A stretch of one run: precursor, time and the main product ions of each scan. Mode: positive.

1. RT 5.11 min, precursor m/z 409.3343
57.074 (49), 71.089 (61), 116.967 (54), 151.076 (89), 163.074 (71), 165.091 (214), 177.089 (185), 195.036 (346), 215.142 (114), 217.019 (65), 221.148 (66), 257.194 (71), 265.178 (100), 273.188 (55), 285.188 (38), 293.234 (38), 307.232 (117), 321.249 (60), 335.259 (61), 373.310 (86), 391.328 (253), 409.338 (999)

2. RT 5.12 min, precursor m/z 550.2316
73.047 (62), 133.066 (84), 147.065 (37), 161.097 (999), 163.112 (29), 177.093 (20), 195.031 (43), 267.000 (163), 267.034 (209), 281.051 (71), 283.064 (58), 355.070 (438), 355.105 (29), 369.119 (103), 371.103 (30), 400.986 (92), 445.366 (81), 461.947 (33), 490.055 (110), 533.209 (106), 550.234 (599)

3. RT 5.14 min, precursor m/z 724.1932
73.050 (51), 135.062 (461), 184.073 (411), 197.077 (131), 209.082 (89), 326.973 (73), 384.956 (129), 388.979 (148), 400.986 (993), 418.999 (65), 462.957 (85), 463.001 (593), 539.069 (724), 551.022 (85), 551.067 (975), 601.077 (56), 613.111 (113), 629.072 (90), 629.121 (255), 629.146 (51), 664.462 (121), 724.193 (999)

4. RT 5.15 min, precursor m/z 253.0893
59.064 (477), 88.938 (25), 114.951 (34), 116.968 (811), 134.979 (76), 152.989 (29), 195.036 (999), 253.088 (86)

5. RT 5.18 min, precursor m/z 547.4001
163.076 (42), 165.089 (46), 175.074 (37), 177.091 (37), 177.166 (37), 189.094 (90), 195.037 (26), 203.107 (66), 231.135 (42), 232.979 (14), 324.907 (67), 353.389 (52), 399.363 (130), 427.013 (269), 427.358 (465), 429.384 (58), 445.368 (302), 487.304 (206), 487.340 (62), 487.382 (232), 529.406 (64), 547.400 (999)

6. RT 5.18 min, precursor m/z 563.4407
59.063 (275), 59.074 (100), 145.121 (14), 155.087 (7), 184.851 (23), 195.036 (8), 445.389 (48), 487.380 (68), 505.378 (19), 505.409 (25), 522.279 (51), 563.442 (999)

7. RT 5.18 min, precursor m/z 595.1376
207.032 (77), 223.064 (161), 265.021 (31), 266.999 (77), 281.051 (999), 297.082 (430), 299.062 (131), 355.069 (820), 371.103 (63), 401.192 (51), 595.136 (170)

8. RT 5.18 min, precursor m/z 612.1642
207.032 (149), 223.064 (335), 265.020 (27), 266.999 (75), 281.052 (999), 297.083 (627), 299.062 (164), 355.071 (919), 371.101 (67), 373.081 (96), 595.137 (219), 612.164 (352)

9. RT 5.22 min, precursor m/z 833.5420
179.108 (461), 219.173 (916), 235.172 (332), 346.177 (339), 362.167 (208), 564.342 (585), 603.550 (269), 632.493 (367), 632.517 (184), 648.501 (836), 673.428 (237), 674.523 (355), 745.427 (199), 745.487 (249), 773.410 (203), 787.570 (205), 797.482 (206), 798.621 (412), 799.527 (361), 815.608 (458), 815.659 (261), 830.977 (999)

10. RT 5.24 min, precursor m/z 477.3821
57.076 (23), 123.043 (43), 125.064 (30), 151.038 (238), 151.057 (54), 153.053 (41), 157.055 (22), 165.055 (23), 169.048 (194), 169.064 (43), 189.165 (24), 289.284 (23), 307.299 (46), 309.201 (39), 379.249 (26), 389.348 (122), 417.338 (124), 431.358 (46), 432.359 (115), 435.347 (999), 441.341 (46), 459.350 (66)

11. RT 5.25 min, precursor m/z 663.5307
59.065 (68), 195.040 (27), 203.032 (103), 207.022 (76), 217.019 (348), 287.196 (22), 336.283 (24), 400.993 (236), 401.977 (158), 431.332 (109), 439.201 (110), 469.299 (85), 469.332 (999), 477.069 (86), 478.061 (201), 490.050 (87), 495.262 (58), 573.356 (314), 603.357 (97), 645.461 (167), 663.533 (490)

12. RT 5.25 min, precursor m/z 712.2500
147.065 (47), 207.032 (78), 221.083 (34), 249.099 (49), 281.046 (207), 293.211 (92), 326.963 (56), 335.258 (28), 337.269 (21), 337.284 (42), 339.302 (28), 355.071 (58), 400.984 (77), 401.040 (31), 415.035 (157), 439.133 (32), 503.102 (216), 661.169 (50), 661.192 (174), 677.212 (999), 677.243 (59), 712.247 (960)

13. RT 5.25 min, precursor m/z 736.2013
135.066 (62), 147.065 (149), 207.032 (26), 281.059 (60), 326.967 (32), 341.023 (98), 341.039 (114), 384.952 (52), 399.747 (36), 400.983 (381), 403.024 (54), 462.997 (96), 475.003 (592), 477.063 (58), 525.008 (61), 536.965 (41), 551.069 (335), 551.109 (42), 563.076 (999), 584.979 (22), 629.113 (123), 736.201 (951)

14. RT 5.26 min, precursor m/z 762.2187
223.063 (84), 266.999 (74), 281.052 (193), 299.059 (43), 326.968 (37), 341.019 (223), 355.070 (525), 357.089 (40), 371.101 (148), 400.983 (45), 415.034 (81), 429.086 (343), 445.121 (116), 489.060 (109), 503.110 (248), 505.090 (36), 519.126 (42), 534.969 (59), 579.104 (48), 725.169 (85), 727.141 (259), 762.216 (999)

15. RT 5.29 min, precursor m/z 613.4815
195.037 (59), 207.032 (158), 223.064 (232), 224.062 (133), 266.999 (134), 268.003 (91), 281.050 (688), 282.050 (603), 297.084 (525), 298.083 (335), 299.062 (91), 300.062 (89), 341.269 (95), 355.068 (540), 356.071 (944), 371.104 (60), 372.098 (134), 374.083 (82), 490.060 (71), 553.320 (57), 596.134 (199), 613.483 (999)

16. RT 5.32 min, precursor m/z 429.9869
137.097 (67), 149.096 (152), 163.112 (251), 165.091 (999), 166.093 (53), 175.112 (80), 177.092 (199), 191.107 (157), 201.127 (59), 205.123 (200), 215.144 (42), 219.138 (142), 233.154 (73), 247.169 (44), 275.202 (47), 289.219 (65), 303.234 (53), 345.276 (42), 373.309 (52), 401.345 (119), 411.365 (81), 428.016 (57)

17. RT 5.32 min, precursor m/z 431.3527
137.060 (47), 151.075 (155), 165.091 (147), 166.095 (85), 167.071 (604), 175.075 (31), 177.091 (53), 179.070 (45), 179.106 (34), 181.086 (41), 189.091 (61), 191.106 (32), 193.086 (86), 203.107 (56), 207.102 (136), 217.123 (45), 221.118 (72), 235.133 (44), 237.084 (32), 403.357 (73), 413.343 (123), 431.357 (999)

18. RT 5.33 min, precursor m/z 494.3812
139.062 (41), 187.036 (189), 210.077 (25), 401.336 (18), 405.362 (85), 419.356 (78), 435.378 (99), 440.356 (46), 447.350 (37), 448.374 (19), 453.335 (826), 453.392 (709), 453.432 (41), 465.367 (28), 476.378 (111), 477.393 (51), 494.385 (999)

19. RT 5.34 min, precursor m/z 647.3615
187.037 (146), 195.034 (24), 201.043 (42), 217.017 (112), 350.866 (21), 400.993 (40), 401.986 (65), 453.335 (999), 453.392 (97), 462.992 (25), 551.082 (40), 552.074 (104), 647.364 (496)

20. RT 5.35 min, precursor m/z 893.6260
165.090 (33), 429.374 (999), 447.386 (33), 858.632 (21), 893.631 (472)

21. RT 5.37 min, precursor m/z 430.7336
137.095 (64), 149.096 (117), 150.099 (61), 163.112 (205), 164.115 (123), 165.091 (999), 166.094 (545), 175.111 (67), 176.115 (49), 177.091 (131), 178.095 (76), 191.107 (139), 192.109 (92), 205.122 (143), 206.125 (106), 219.138 (78), 220.141 (76), 304.235 (49), 374.314 (46), 402.344 (142), 412.366 (118), 429.016 (77)

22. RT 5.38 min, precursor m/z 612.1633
207.032 (178), 223.063 (346), 265.019 (24), 266.999 (115), 281.051 (831), 297.082 (467), 299.061 (144), 355.070 (999), 371.101 (236), 373.085 (66), 475.003 (24), 595.137 (378), 612.164 (776)

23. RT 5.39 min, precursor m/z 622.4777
184.075 (83), 207.031 (109), 281.051 (223), 327.255 (132), 328.264 (74), 334.178 (80), 337.274 (107), 394.257 (55), 429.089 (279), 447.942 (74), 510.176 (59), 521.312 (140), 527.212 (67), 534.419 (135), 539.258 (61), 557.248 (103), 562.339 (159), 562.443 (146), 587.463 (358), 604.466 (144), 605.489 (259), 622.483 (999)

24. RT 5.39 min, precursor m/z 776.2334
147.065 (55), 207.032 (81), 221.084 (54), 223.063 (262), 266.999 (214), 281.051 (525), 297.082 (276), 299.061 (48), 341.018 (403), 355.070 (778), 359.028 (42), 371.101 (999), 389.112 (112), 415.037 (128), 429.089 (711), 445.120 (626), 503.107 (491), 519.139 (215), 725.165 (46), 741.196 (354), 773.768 (44), 776.233 (438)

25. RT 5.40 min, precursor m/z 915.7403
147.066 (36), 207.032 (52), 221.085 (27), 223.063 (80), 266.999 (163), 281.052 (192), 285.007 (40), 299.064 (48), 324.984 (33), 326.967 (26), 341.018 (217), 355.071 (302), 359.031 (32), 371.101 (81), 415.040 (46), 429.088 (104), 445.117 (29), 469.366 (999), 503.106 (37), 721.587 (30), 827.524 (51), 857.642 (31)

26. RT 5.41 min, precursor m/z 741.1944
73.049 (20), 147.065 (118), 207.033 (56), 221.085 (135), 266.997 (43), 281.051 (999), 295.103 (29), 299.063 (78), 324.985 (21), 326.965 (107), 341.017 (376), 355.069 (230), 359.030 (20), 415.036 (258), 429.089 (553), 503.108 (955), 519.137 (30), 725.159 (31), 741.197 (615)

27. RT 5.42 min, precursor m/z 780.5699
281.051 (274), 283.049 (426), 343.016 (385), 355.070 (374), 356.071 (415), 357.069 (956), 358.069 (410), 359.067 (375), 371.102 (389), 372.103 (438), 373.100 (999), 374.100 (435), 375.099 (378), 431.087 (480), 432.088 (262), 433.086 (298), 447.119 (555), 448.119 (300), 449.118 (350), 505.107 (318), 507.105 (333), 745.195 (904)

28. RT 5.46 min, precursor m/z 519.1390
73.048 (33), 73.059 (22), 147.066 (219), 207.033 (69), 221.083 (117), 223.068 (52), 248.989 (48), 265.020 (53), 281.051 (999), 299.065 (109), 326.966 (295), 341.018 (140), 355.075 (25), 415.037 (244), 459.149 (28), 503.084 (58), 503.114 (304), 519.139 (380)

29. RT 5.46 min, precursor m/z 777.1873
223.063 (200), 224.064 (98), 266.999 (202), 268.000 (101), 281.052 (471), 282.052 (297), 297.082 (195), 298.084 (120), 341.019 (333), 342.020 (319), 355.071 (902), 356.072 (837), 371.102 (999), 372.103 (915), 429.089 (411), 430.090 (564), 445.121 (469), 446.122 (639), 503.108 (254), 504.110 (469), 520.141 (182), 742.198 (682)

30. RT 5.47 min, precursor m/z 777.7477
223.062 (185), 267.000 (237), 268.002 (213), 281.052 (614), 282.052 (373), 297.080 (207), 341.018 (547), 342.019 (309), 355.070 (887), 356.072 (999), 371.102 (965), 372.102 (983), 429.092 (355), 430.090 (525), 445.119 (449), 446.122 (494), 483.369 (247), 503.111 (225), 504.111 (460), 521.346 (222), 604.536 (430), 742.199 (768)

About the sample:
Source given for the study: Homo sapiens/Rattus norvegicus
Method: QTOF positive mode
Dataset: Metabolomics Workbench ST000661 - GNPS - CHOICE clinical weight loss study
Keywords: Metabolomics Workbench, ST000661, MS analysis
